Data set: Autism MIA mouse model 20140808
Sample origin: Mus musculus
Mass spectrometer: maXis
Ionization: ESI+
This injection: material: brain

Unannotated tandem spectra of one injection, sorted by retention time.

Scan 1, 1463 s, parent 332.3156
133.9993 (Intensität 376) | 137.0479 (Intensität 384) | 215.9481 (Intensität 350) | 222.0450 (Intensität 393) | 235.8840 (Intensität 341) | 243.9035 (Intensität 418) | 250.8998 (Intensität 341) | 251.9024 (Intensität 529) | 260.2067 (Intensität 299) | 268.9130 (Intensität 324) | 271.1251 (Intensität 401) | 274.9133 (Intensität 410) | 283.9675 (Intensität 359) | 286.1194 (Intensität 367) | 286.8599 (Intensität 444) | 290.8341 (Intensität 213) | 291.1292 (Intensität 461) | 292.8484 (Intensität 384) | 294.9210 (Intensität 222) | 299.8967 (Intensität 410) | 302.2912 (Intensität 265) | 304.8932 (Intensität 435) | 316.2782 (Intensität 299) | 332.3164 (Intensität 999)

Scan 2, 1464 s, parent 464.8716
59.9552 (Intensität 725) | 138.0602 (Intensität 774) | 152.0737 (Intensität 838) | 182.0447 (Intensität 564) | 184.0537 (Intensität 660) | 214.9180 (Intensität 999) | 237.1043 (Intensität 660) | 270.1440 (Intensität 596) | 271.1090 (Intensität 838) | 280.8901 (Intensität 741) | 286.1241 (Intensität 725) | 287.1296 (Intensität 644) | 351.0149 (Intensität 612) | 351.1714 (Intensität 758) | 364.9001 (Intensität 612) | 374.0347 (Intensität 709) | 375.1970 (Intensität 628) | 378.1608 (Intensität 612) | 388.2304 (Intensität 693) | 389.8894 (Intensität 693) | 398.9166 (Intensität 709) | 406.1174 (Intensität 806) | 406.1667 (Intensität 693) | 411.0088 (Intensität 709) | 435.1994 (Intensität 628) | 437.1928 (Intensität 660) | 446.8875 (Intensität 596) | 462.3022 (Intensität 693)

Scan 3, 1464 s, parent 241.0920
120.9903 (Intensität 224) | 135.1158 (Intensität 598) | 138.9855 (Intensität 999) | 143.9939 (Intensität 345) | 162.9325 (Intensität 392) | 180.0802 (Intensität 373) | 180.9832 (Intensität 290) | 183.9539 (Intensität 467) | 188.9524 (Intensität 364) | 194.9136 (Intensität 476) | 194.9441 (Intensität 486) | 195.0524 (Intensität 458) | 196.0646 (Intensität 467) | 198.8588 (Intensität 579) | 200.0945 (Intensität 588) | 202.0371 (Intensität 383) | 210.9256 (Intensität 523) | 223.0419 (Intensität 233) | 232.9312 (Intensität 243)

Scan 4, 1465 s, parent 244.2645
67.9892 (Intensität 111) | 91.9614 (Intensität 118) | 97.1056 (Intensität 126) | 112.9929 (Intensität 111) | 113.0795 (Intensität 120) | 116.9284 (Intensität 120) | 132.0067 (Intensität 118) | 132.9609 (Intensität 107) | 139.9662 (Intensität 103) | 143.9940 (Intensität 96) | 156.9378 (Intensität 116) | 160.9033 (Intensität 105) | 183.0301 (Intensität 126) | 197.0180 (Intensität 96) | 200.1451 (Intensität 103) | 204.0886 (Intensität 118) | 206.0363 (Intensität 120) | 210.9459 (Intensität 109) | 212.9462 (Intensität 99) | 219.9200 (Intensität 111) | 219.9583 (Intensität 124) | 221.9145 (Intensität 96) | 223.9337 (Intensität 105) | 232.8887 (Intensität 116) | 234.7800 (Intensität 103) | 234.9872 (Intensität 109) | 235.9209 (Intensität 126) | 244.2643 (Intensität 999)

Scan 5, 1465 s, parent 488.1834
194.9053 (Intensität 482) | 215.1922 (Intensität 458) | 283.2847 (Intensität 530) | 318.8618 (Intensität 614) | 324.8513 (Intensität 506) | 350.8771 (Intensität 891) | 354.4058 (Intensität 747) | 359.8884 (Intensität 614) | 368.8994 (Intensität 518) | 370.8841 (Intensität 494) | 374.8120 (Intensität 554) | 376.8550 (Intensität 566) | 376.9631 (Intensität 554) | 392.8273 (Intensität 530) | 400.3557 (Intensität 506) | 401.1624 (Intensität 506) | 402.1720 (Intensität 530) | 408.8589 (Intensität 458) | 410.8423 (Intensität 999) | 415.1569 (Intensität 662) | 416.9439 (Intensität 626) | 428.8522 (Intensität 542) | 429.1765 (Intensität 530) | 459.8174 (Intensität 674) | 464.8573 (Intensität 590) | 471.1947 (Intensität 566) | 473.1693 (Intensität 482) | 484.3814 (Intensität 470)

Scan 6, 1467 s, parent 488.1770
148.0691 (Intensität 276) | 173.0862 (Intensität 312) | 264.2285 (Intensität 276) | 325.3099 (Intensität 369) | 331.0591 (Intensität 290) | 332.8822 (Intensität 290) | 348.0741 (Intensität 283) | 391.3434 (Intensität 340) | 392.8293 (Intensität 376) | 392.8671 (Intensität 361) | 401.2910 (Intensität 312) | 406.0931 (Intensität 283) | 411.1900 (Intensität 312) | 411.8354 (Intensität 305) | 423.4858 (Intensität 283) | 441.4938 (Intensität 305) | 442.8318 (Intensität 326) | 444.1341 (Intensität 290) | 445.8959 (Intensität 496) | 464.8668 (Intensität 503) | 464.9222 (Intensität 290) | 465.9026 (Intensität 312) | 466.8976 (Intensität 312) | 474.1644 (Intensität 305) | 477.1915 (Intensität 326) | 485.6541 (Intensität 333) | 485.7299 (Intensität 290) | 488.1817 (Intensität 999)

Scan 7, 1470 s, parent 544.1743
215.0491 (Intensität 354) | 224.9166 (Intensität 395) | 290.0751 (Intensität 305) | 291.9373 (Intensität 312) | 334.2141 (Intensität 284) | 362.7872 (Intensität 305) | 392.8395 (Intensität 305) | 403.0814 (Intensität 381) | 424.4807 (Intensität 347) | 445.8160 (Intensität 333) | 448.9073 (Intensität 319) | 449.1171 (Intensität 284) | 480.4678 (Intensität 500) | 482.8768 (Intensität 305) | 484.1404 (Intensität 555) | 493.8004 (Intensität 458) | 498.4941 (Intensität 798) | 498.9983 (Intensität 347) | 504.1406 (Intensität 291) | 507.4961 (Intensität 999) | 508.4940 (Intensität 305) | 509.1624 (Intensität 333) | 510.0063 (Intensität 402) | 510.4891 (Intensität 680) | 513.1950 (Intensität 416) | 516.5181 (Intensität 333) | 525.9513 (Intensität 375) | 544.1753 (Intensität 305)

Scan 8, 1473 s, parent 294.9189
101.9475 (Intensität 506) | 140.9158 (Intensität 688) | 144.8613 (Intensität 739) | 155.9205 (Intensität 726) | 167.0753 (Intensität 571) | 191.9434 (Intensität 779) | 201.9184 (Intensität 571) | 202.8915 (Intensität 480) | 210.9717 (Intensität 661) | 213.0767 (Intensität 480) | 214.9112 (Intensität 571) | 223.0596 (Intensität 843) | 230.9687 (Intensität 571) | 232.9007 (Intensität 519) | 232.9311 (Intensität 519) | 248.9712 (Intensität 584) | 254.8302 (Intensität 402) | 255.9106 (Intensität 480) | 257.0666 (Intensität 649) | 259.1078 (Intensität 441) | 260.0561 (Intensität 999) | 261.0704 (Intensität 519) | 262.0770 (Intensität 661) | 269.9283 (Intensität 623) | 271.0827 (Intensität 480) | 272.9947 (Intensität 610) | 277.2162 (Intensität 415) | 287.0486 (Intensität 467)

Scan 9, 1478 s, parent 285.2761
93.0266 (Intensität 522) | 106.0885 (Intensität 835) | 114.9565 (Intensität 775) | 122.9823 (Intensität 522) | 153.9751 (Intensität 507) | 174.0057 (Intensität 597) | 179.7921 (Intensität 567) | 201.8817 (Intensität 716) | 204.9616 (Intensität 552) | 211.0614 (Intensität 641) | 219.0597 (Intensität 522) | 228.9305 (Intensität 552) | 230.9295 (Intensität 641) | 233.9033 (Intensität 656) | 242.1771 (Intensität 581) | 242.9482 (Intensität 745) | 244.9265 (Intensität 507) | 247.0722 (Intensität 835) | 250.9725 (Intensität 537) | 251.9121 (Intensität 939) | 253.9233 (Intensität 701) | 259.0631 (Intensität 597) | 259.9633 (Intensität 999) | 264.9726 (Intensität 537) | 268.2570 (Intensität 805) | 268.9474 (Intensität 656) | 270.9270 (Intensität 954) | 275.9201 (Intensität 656)

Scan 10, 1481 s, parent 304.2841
102.9760 (Intensität 615) | 110.0781 (Intensität 599) | 110.9707 (Intensität 538) | 122.0995 (Intensität 676) | 123.0815 (Intensität 799) | 130.9032 (Intensität 492) | 132.9564 (Intensität 661) | 136.9281 (Intensität 676) | 151.1115 (Intensität 554) | 156.9950 (Intensität 430) | 167.0599 (Intensität 692) | 170.9113 (Intensität 676) | 174.9407 (Intensität 446) | 181.1036 (Intensität 477) | 182.9493 (Intensität 599) | 182.9896 (Intensität 599) | 189.9541 (Intensität 907) | 206.0305 (Intensität 661) | 242.0440 (Intensität 999) | 243.9068 (Intensität 492) | 243.9471 (Intensität 415) | 248.9165 (Intensität 784) | 262.1350 (Intensität 599) | 263.9183 (Intensität 892) | 275.8143 (Intensität 554) | 291.1362 (Intensität 799) | 292.9337 (Intensität 830) | 302.2880 (Intensität 430)

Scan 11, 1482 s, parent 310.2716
137.0084 (Intensität 360) | 141.0669 (Intensität 311) | 162.9528 (Intensität 328) | 190.9448 (Intensität 270) | 202.1134 (Intensität 418) | 206.8819 (Intensität 434) | 210.8909 (Intensität 442) | 211.9347 (Intensität 295) | 221.9311 (Intensität 344) | 224.8898 (Intensität 500) | 250.9315 (Intensität 319) | 251.9089 (Intensität 336) | 258.8954 (Intensität 270) | 260.9227 (Intensität 360) | 266.9409 (Intensität 360) | 267.9164 (Intensität 344) | 269.9120 (Intensität 279) | 276.9081 (Intensität 581) | 283.8907 (Intensität 319) | 285.3466 (Intensität 295) | 286.9342 (Intensität 393) | 289.9466 (Intensität 369) | 290.9055 (Intensität 287) | 294.9137 (Intensität 794) | 297.1245 (Intensität 328) | 300.9309 (Intensität 287) | 307.1022 (Intensität 319) | 310.2671 (Intensität 999)

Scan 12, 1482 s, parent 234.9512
85.9183 (Intensität 229) | 124.9726 (Intensität 398) | 127.0956 (Intensität 372) | 127.9466 (Intensität 51) | 128.9878 (Intensität 322) | 146.9896 (Intensität 356) | 155.0503 (Intensität 398) | 162.0099 (Intensität 449) | 171.0674 (Intensität 423) | 175.0749 (Intensität 372) | 182.9359 (Intensität 406) | 183.0354 (Intensität 449) | 191.1289 (Intensität 356) | 191.7947 (Intensität 372) | 191.9407 (Intensität 372) | 198.9232 (Intensität 305) | 200.9279 (Intensität 347) | 203.1636 (Intensität 135) | 208.9204 (Intensität 296) | 210.1581 (Intensität 406) | 210.9054 (Intensität 110) | 212.9781 (Intensität 440) | 213.9193 (Intensität 305) | 215.9600 (Intensität 550) | 216.9370 (Intensität 372) | 219.9346 (Intensität 279) | 225.0449 (Intensität 474) | 234.9488 (Intensität 999)

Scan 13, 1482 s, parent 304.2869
136.9316 (Intensität 447) | 139.0338 (Intensität 216) | 146.0316 (Intensität 221) | 154.9537 (Intensität 210) | 164.0971 (Intensität 237) | 170.9738 (Intensität 179) | 174.9591 (Intensität 200) | 195.9254 (Intensität 237) | 209.8700 (Intensität 184) | 214.2422 (Intensität 216) | 216.9400 (Intensität 231) | 223.0864 (Intensität 284) | 224.9376 (Intensität 294) | 230.9371 (Intensität 279) | 244.9389 (Intensität 284) | 246.9003 (Intensität 210) | 256.2703 (Intensität 231) | 257.9346 (Intensität 216) | 260.9195 (Intensität 242) | 263.0888 (Intensität 195) | 263.9119 (Intensität 184) | 265.9477 (Intensität 252) | 270.9126 (Intensität 252) | 271.9314 (Intensität 268) | 282.0877 (Intensität 347) | 297.9717 (Intensität 216) | 299.8935 (Intensität 221) | 304.2824 (Intensität 999)

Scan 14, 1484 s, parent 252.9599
108.0492 (Intensität 204) | 129.0433 (Intensität 232) | 136.9245 (Intensität 208) | 136.9827 (Intensität 275) | 137.1457 (Intensität 223) | 158.9267 (Intensität 270) | 159.9109 (Intensität 232) | 165.0280 (Intensität 189) | 167.9168 (Intensität 246) | 173.0809 (Intensität 312) | 176.9319 (Intensität 289) | 186.8997 (Intensität 223) | 196.9034 (Intensität 199) | 198.9323 (Intensität 251) | 200.9531 (Intensität 223) | 205.0383 (Intensität 232) | 210.0715 (Intensität 223) | 210.9861 (Intensität 199) | 213.0214 (Intensität 270) | 216.9373 (Intensität 379) | 219.1095 (Intensität 260) | 232.8885 (Intensität 223) | 234.1282 (Intensität 223) | 234.9474 (Intensität 999) | 235.9510 (Intensität 279) | 242.9356 (Intensität 223) | 243.1743 (Intensität 237) | 251.1719 (Intensität 303)

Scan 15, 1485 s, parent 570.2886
105.0730 (Intensität 999) | 192.1033 (Intensität 300) | 199.1028 (Intensität 345) | 300.0864 (Intensität 265) | 328.9461 (Intensität 310) | 371.1637 (Intensität 318) | 379.9882 (Intensität 274) | 380.0735 (Intensität 300) | 382.9320 (Intensität 407) | 385.1765 (Intensität 274) | 385.2615 (Intensität 645) | 386.2856 (Intensität 239) | 390.8560 (Intensität 398) | 395.8842 (Intensität 433) | 398.2656 (Intensität 416) | 417.8295 (Intensität 195) | 432.1641 (Intensität 416) | 436.8561 (Intensität 283) | 477.0788 (Intensität 495) | 481.2224 (Intensität 318) | 493.8228 (Intensität 345) | 498.4911 (Intensität 460) | 515.5359 (Intensität 539) | 524.7737 (Intensität 177) | 537.9744 (Intensität 424) | 565.9742 (Intensität 230) | 567.2900 (Intensität 380) | 567.9343 (Intensität 371)

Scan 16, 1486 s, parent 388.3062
144.1133 (Intensität 382) | 145.0960 (Intensität 348) | 149.0227 (Intensität 339) | 200.7870 (Intensität 460) | 211.9578 (Intensität 374) | 242.9079 (Intensität 382) | 278.9107 (Intensität 417) | 282.8865 (Intensität 495) | 293.1772 (Intensität 348) | 301.8768 (Intensität 443) | 310.8772 (Intensität 374) | 311.2084 (Intensität 382) | 311.2348 (Intensität 426) | 319.2560 (Intensität 417) | 319.3697 (Intensität 382) | 320.8817 (Intensität 374) | 323.0117 (Intensität 382) | 328.0559 (Intensität 408) | 329.8700 (Intensität 452) | 338.1848 (Intensität 417) | 339.1252 (Intensität 382) | 339.3156 (Intensität 356) | 340.8851 (Intensität 452) | 351.3801 (Intensität 469) | 364.9053 (Intensität 391) | 368.0443 (Intensität 417) | 372.8934 (Intensität 400) | 388.3060 (Intensität 999)

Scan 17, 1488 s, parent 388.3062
144.0965 (Intensität 381) | 238.1095 (Intensität 356) | 268.9490 (Intensität 372) | 271.9247 (Intensität 457) | 275.9596 (Intensität 330) | 282.8897 (Intensität 322) | 288.8809 (Intensität 466) | 293.2502 (Intensität 372) | 303.1909 (Intensität 364) | 305.8350 (Intensität 542) | 320.7319 (Intensität 406) | 323.1831 (Intensität 364) | 331.2074 (Intensität 330) | 331.8881 (Intensität 406) | 335.3566 (Intensität 457) | 339.1287 (Intensität 491) | 339.9604 (Intensität 364) | 346.9509 (Intensität 398) | 350.1398 (Intensität 372) | 350.2179 (Intensität 390) | 358.9495 (Intensität 406) | 359.8806 (Intensität 364) | 362.0340 (Intensität 423) | 363.8751 (Intensität 406) | 368.2425 (Intensität 372) | 384.9266 (Intensität 330) | 385.1802 (Intensität 339) | 388.3046 (Intensität 999)

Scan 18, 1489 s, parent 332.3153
91.0522 (Intensität 305) | 138.0040 (Intensität 215) | 158.9343 (Intensität 226) | 198.0183 (Intensität 209) | 212.1054 (Intensität 192) | 223.0299 (Intensität 231) | 234.9461 (Intensität 198) | 236.8869 (Intensität 322) | 245.0944 (Intensität 192) | 257.9377 (Intensität 209) | 257.9600 (Intensität 226) | 270.2808 (Intensität 237) | 271.2824 (Intensität 192) | 272.8830 (Intensität 231) | 279.9144 (Intensität 209) | 280.1173 (Intensität 220) | 290.8987 (Intensität 271) | 292.9473 (Intensität 226) | 294.1192 (Intensität 192) | 294.9324 (Intensität 243) | 297.8892 (Intensität 288) | 309.9103 (Intensität 271) | 313.0368 (Intensität 181) | 318.9041 (Intensität 198) | 323.9270 (Intensität 293) | 325.8122 (Intensität 209) | 330.3105 (Intensität 192) | 332.3168 (Intensität 999)

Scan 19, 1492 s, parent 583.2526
203.0388 (Intensität 185) | 236.9940 (Intensität 217) | 269.1280 (Intensität 244) | 297.1159 (Intensität 206) | 302.0425 (Intensität 179) | 314.1144 (Intensität 233) | 330.1769 (Intensität 217) | 375.1506 (Intensität 255) | 403.1853 (Intensität 244) | 404.0802 (Intensität 179) | 420.3246 (Intensität 228) | 437.0056 (Intensität 212) | 454.8758 (Intensität 212) | 460.8538 (Intensität 185) | 465.5142 (Intensität 337) | 477.2306 (Intensität 239) | 497.9584 (Intensität 212) | 501.8108 (Intensität 195) | 502.1247 (Intensität 315) | 507.3290 (Intensität 217) | 515.9150 (Intensität 228) | 517.2076 (Intensität 174) | 522.6075 (Intensität 348) | 525.2564 (Intensität 190) | 526.8435 (Intensität 185) | 549.5894 (Intensität 255) | 579.9720 (Intensität 179) | 583.2538 (Intensität 999)

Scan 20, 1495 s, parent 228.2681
105.0689 (Intensität 210) | 107.0800 (Intensität 236) | 114.9543 (Intensität 200) | 125.9906 (Intensität 215) | 130.9737 (Intensität 184) | 134.9448 (Intensität 179) | 154.9760 (Intensität 348) | 174.9816 (Intensität 190) | 175.0091 (Intensität 230) | 175.9759 (Intensität 210) | 182.0951 (Intensität 302) | 182.9305 (Intensität 261) | 184.9706 (Intensität 225) | 185.0397 (Intensität 307) | 186.9588 (Intensität 225) | 186.9950 (Intensität 210) | 191.9343 (Intensität 318) | 191.9425 (Intensität 215) | 192.0757 (Intensität 302) | 192.9586 (Intensität 282) | 192.9917 (Intensität 210) | 200.1029 (Intensität 195) | 201.0660 (Intensität 184) | 201.9523 (Intensität 215) | 208.9463 (Intensität 184) | 212.1460 (Intensität 271) | 214.9501 (Intensität 287) | 228.2697 (Intensität 999)

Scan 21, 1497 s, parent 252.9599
118.9865 (Intensität 156) | 156.9776 (Intensität 156) | 162.9199 (Intensität 174) | 171.1246 (Intensität 181) | 177.9969 (Intensität 152) | 193.1216 (Intensität 210) | 198.9315 (Intensität 224) | 200.1020 (Intensität 195) | 209.0585 (Intensität 224) | 212.0882 (Intensität 228) | 212.9085 (Intensität 192) | 213.0100 (Intensität 221) | 214.9152 (Intensität 174) | 216.9366 (Intensität 224) | 217.9354 (Intensität 232) | 219.0745 (Intensität 210) | 221.9305 (Intensität 228) | 227.9478 (Intensität 166) | 230.9265 (Intensität 217) | 233.1255 (Intensität 177) | 234.0950 (Intensität 152) | 234.9487 (Intensität 999) | 235.9495 (Intensität 188) | 236.9483 (Intensität 152) | 236.9880 (Intensität 159) | 237.1424 (Intensität 156) | 240.9317 (Intensität 156) | 251.1301 (Intensität 181)

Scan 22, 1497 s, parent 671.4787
141.1095 (Intensität 308) | 171.1116 (Intensität 315) | 186.1249 (Intensität 639) | 197.1632 (Intensität 270) | 228.1249 (Intensität 240) | 243.1559 (Intensität 270) | 299.2104 (Intensität 308) | 300.9827 (Intensität 270) | 344.2637 (Intensität 270) | 348.8315 (Intensität 353) | 357.1362 (Intensität 248) | 435.3446 (Intensität 270) | 453.3676 (Intensität 278) | 474.7884 (Intensität 240) | 514.8319 (Intensität 270) | 519.8113 (Intensität 330) | 534.7822 (Intensität 353) | 548.4156 (Intensität 300) | 549.4405 (Intensität 203) | 565.7945 (Intensität 270) | 574.4498 (Intensität 210) | 577.4944 (Intensität 300) | 621.7424 (Intensität 270) | 636.7158 (Intensität 255) | 644.3904 (Intensität 210) | 650.4162 (Intensität 338) | 652.2888 (Intensität 248) | 671.4768 (Intensität 999)

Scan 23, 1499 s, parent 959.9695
314.0760 (Intensität 116) | 389.8741 (Intensität 179) | 485.7613 (Intensität 82) | 516.1912 (Intensität 22) | 644.0831 (Intensität 175) | 694.3565 (Intensität 71) | 699.6534 (Intensität 101) | 702.0170 (Intensität 48) | 709.7407 (Intensität 101) | 710.1486 (Intensität 52) | 733.6823 (Intensität 142) | 834.5169 (Intensität 142) | 847.6941 (Intensität 63) | 856.7147 (Intensität 116) | 865.4964 (Intensität 93) | 873.7644 (Intensität 123) | 875.6581 (Intensität 71) | 883.1528 (Intensität 138) | 914.2264 (Intensität 108) | 923.4846 (Intensität 97) | 927.5558 (Intensität 130) | 943.7836 (Intensität 89) | 954.1663 (Intensität 34) | 955.6164 (Intensität 164) | 957.9906 (Intensität 134) | 959.9688 (Intensität 999)

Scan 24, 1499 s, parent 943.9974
174.1554 (Intensität 55) | 266.1101 (Intensität 293) | 279.9314 (Intensität 385) | 377.2299 (Intensität 284) | 390.1843 (Intensität 174) | 405.4208 (Intensität 55) | 458.7396 (Intensität 293) | 475.3478 (Intensität 394) | 517.8415 (Intensität 55) | 565.1944 (Intensität 412) | 728.7838 (Intensität 394) | 746.8341 (Intensität 385) | 759.6424 (Intensität 229) | 792.9987 (Intensität 412) | 828.4048 (Intensität 440) | 838.7155 (Intensität 293) | 849.6230 (Intensität 192) | 877.1238 (Intensität 458) | 878.9386 (Intensität 257) | 887.6258 (Intensität 312) | 917.9819 (Intensität 376) | 942.4706 (Intensität 247) | 943.9919 (Intensität 999)

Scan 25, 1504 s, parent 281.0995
161.1379 (Intensität 169) | 165.9771 (Intensität 178) | 181.1490 (Intensität 153) | 184.9963 (Intensität 157) | 188.0215 (Intensität 149) | 194.9580 (Intensität 182) | 202.0314 (Intensität 136) | 212.9084 (Intensität 182) | 214.9050 (Intensität 186) | 216.9575 (Intensität 178) | 218.8919 (Intensität 136) | 219.0626 (Intensität 182) | 221.0809 (Intensität 173) | 227.0659 (Intensität 161) | 228.0828 (Intensität 227) | 228.9334 (Intensität 153) | 230.9231 (Intensität 223) | 234.9536 (Intensität 157) | 236.9089 (Intensität 153) | 241.0674 (Intensität 173) | 242.0656 (Intensität 140) | 242.1244 (Intensität 227) | 250.0534 (Intensität 136) | 260.9837 (Intensität 206) | 269.9283 (Intensität 153) | 270.9363 (Intensität 194) | 276.0290 (Intensität 190) | 281.0995 (Intensität 999)

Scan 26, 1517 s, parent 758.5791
166.0617 (Intensität 342) | 184.0716 (Intensität 999) | 185.0721 (Intensität 324) | 306.0299 (Intensität 280) | 339.9019 (Intensität 237) | 366.1280 (Intensität 333) | 393.7862 (Intensität 105) | 399.2940 (Intensität 210) | 400.8253 (Intensität 324) | 439.2199 (Intensität 324) | 442.9325 (Intensität 219) | 515.4908 (Intensität 114) | 522.7622 (Intensität 307) | 549.5104 (Intensität 263) | 550.4990 (Intensität 254) | 582.8730 (Intensität 184) | 590.4247 (Intensität 184) | 591.5656 (Intensität 175) | 614.7611 (Intensität 263) | 616.3596 (Intensität 403) | 621.0087 (Intensität 193) | 624.7357 (Intensität 500) | 636.7107 (Intensität 184) | 662.9460 (Intensität 263) | 666.7246 (Intensität 280) | 668.7028 (Intensität 315) | 680.7788 (Intensität 219) | 684.6911 (Intensität 307)

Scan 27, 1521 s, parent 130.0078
58.0066 (Intensität 107) | 110.9707 (Intensität 660) | 126.0040 (Intensität 999) | 126.9768 (Intensität 678)

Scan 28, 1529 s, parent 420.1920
145.1608 (Intensität 412) | 171.1065 (Intensität 396) | 186.9163 (Intensität 468) | 198.0801 (Intensität 365) | 199.0748 (Intensität 452) | 199.0945 (Intensität 420) | 221.0804 (Intensität 404) | 222.9069 (Intensität 380) | 318.9968 (Intensität 396) | 329.1280 (Intensität 484) | 329.3900 (Intensität 404) | 331.1896 (Intensität 389) | 343.1448 (Intensität 516) | 355.8261 (Intensität 404) | 358.1608 (Intensität 468) | 359.1610 (Intensität 365) | 360.1683 (Intensität 380) | 360.8398 (Intensität 452) | 365.8771 (Intensität 373) | 372.2949 (Intensität 365) | 377.3417 (Intensität 468) | 378.8884 (Intensität 380) | 380.9153 (Intensität 380) | 381.9095 (Intensität 420) | 383.3253 (Intensität 389) | 400.9011 (Intensität 365) | 403.1657 (Intensität 365) | 420.1949 (Intensität 999)

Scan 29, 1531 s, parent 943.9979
144.1157 (Intensität 48) | 502.4460 (Intensität 185) | 572.8402 (Intensität 379) | 707.2052 (Intensität 370) | 720.8231 (Intensität 516) | 742.2924 (Intensität 161) | 746.1765 (Intensität 48) | 758.6395 (Intensität 419) | 770.3224 (Intensität 354) | 772.9130 (Intensität 266) | 806.2006 (Intensität 395) | 816.6624 (Intensität 314) | 825.6824 (Intensität 250) | 830.7755 (Intensität 234) | 834.7177 (Intensität 97) | 844.9634 (Intensität 282) | 863.2629 (Intensität 403) | 870.6282 (Intensität 218) | 899.0006 (Intensität 274) | 900.2769 (Intensität 105) | 916.0727 (Intensität 72) | 924.5783 (Intensität 258) | 926.6715 (Intensität 258) | 930.7557 (Intensität 129) | 941.5182 (Intensität 290) | 943.9920 (Intensität 999)

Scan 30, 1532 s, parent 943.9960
223.9932 (Intensität 40) | 270.0003 (Intensität 266) | 424.3581 (Intensität 240) | 485.7477 (Intensität 220) | 547.2334 (Intensität 140) | 680.4313 (Intensität 113) | 684.7224 (Intensität 193) | 797.2033 (Intensität 100) | 798.8548 (Intensität 166) | 798.9054 (Intensität 220) | 815.9008 (Intensität 127) | 816.6564 (Intensität 200) | 818.2368 (Intensität 200) | 818.7432 (Intensität 220) | 837.6152 (Intensität 240) | 862.8478 (Intensität 366) | 868.6341 (Intensität 260) | 876.1105 (Intensität 306) | 878.7021 (Intensität 153) | 886.6716 (Intensität 226) | 922.0040 (Intensität 200) | 939.3409 (Intensität 180) | 943.9899 (Intensität 999)
